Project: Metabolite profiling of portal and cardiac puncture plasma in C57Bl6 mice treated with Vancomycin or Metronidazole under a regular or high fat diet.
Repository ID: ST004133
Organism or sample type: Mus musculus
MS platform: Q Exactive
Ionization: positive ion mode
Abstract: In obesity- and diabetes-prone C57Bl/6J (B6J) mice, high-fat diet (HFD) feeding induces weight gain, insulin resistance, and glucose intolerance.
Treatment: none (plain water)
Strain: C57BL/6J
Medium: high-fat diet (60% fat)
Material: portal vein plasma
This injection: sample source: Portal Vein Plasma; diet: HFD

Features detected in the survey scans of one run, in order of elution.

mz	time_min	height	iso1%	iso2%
232.062	6.20	2.3e6	-	-
156.056	6.20	8.8e5	-	-
248.073	6.21	7.9e5	-	-
78.045	6.21	1.4e6	-	-
208.042	6.22	1.4e6	-	-
120.079	6.22	5.4e5	-	-
640.036	6.23	1.9e6	-	-
77.037	6.23	1.9e6	-	-
123.060	6.24	2.4e6	-	-
91.053	6.24	1.1e6	-	-
144.080	6.24	2.6e6	-	-
282.060	6.24	2.4e6	-	-
188.021	6.25	2.4e6	-	-
640.022	6.25	1.2e6	-	-
160.064	6.25	1.0e6	-	-
159.947	6.25	8.6e5	-	-
78.045	6.26	2.9e6	-	-
160.007	6.26	2.8e6	-	-
408.305	6.28	1.4e6	-	-
533.301	6.28	1.2e6	-	-
246.071	6.28	2.0e6	-	-
454.075	6.28	2.7e6	-	-
160.004	6.28	2.4e6	-	-
221.090	6.29	2.5e6	-	-
398.030	6.30	1.6e6	-	-
160.005	6.30	1.1e6	-	-
108.011	6.31	2.6e6	-	-
526.290	6.31	2.2e6	20	-
501.063	6.31	2.2e6	-	-
626.075	6.31	1.2e6	-	-
503.293	6.31	8.8e5	-	-
376.048	6.31	1.3e6	-	-
523.045	6.32	9.3e5	-	-
273.017	6.32	6.7e5	-	-
467.294	6.32	5.5e5	-	-
160.006	6.32	4.9e5	-	-
502.290	6.32	2.4e6	-	-
136.083	6.32	1.2e6	-	-
387.081	6.32	5.8e5	-	-
171.185	6.32	4.5e5	-	-
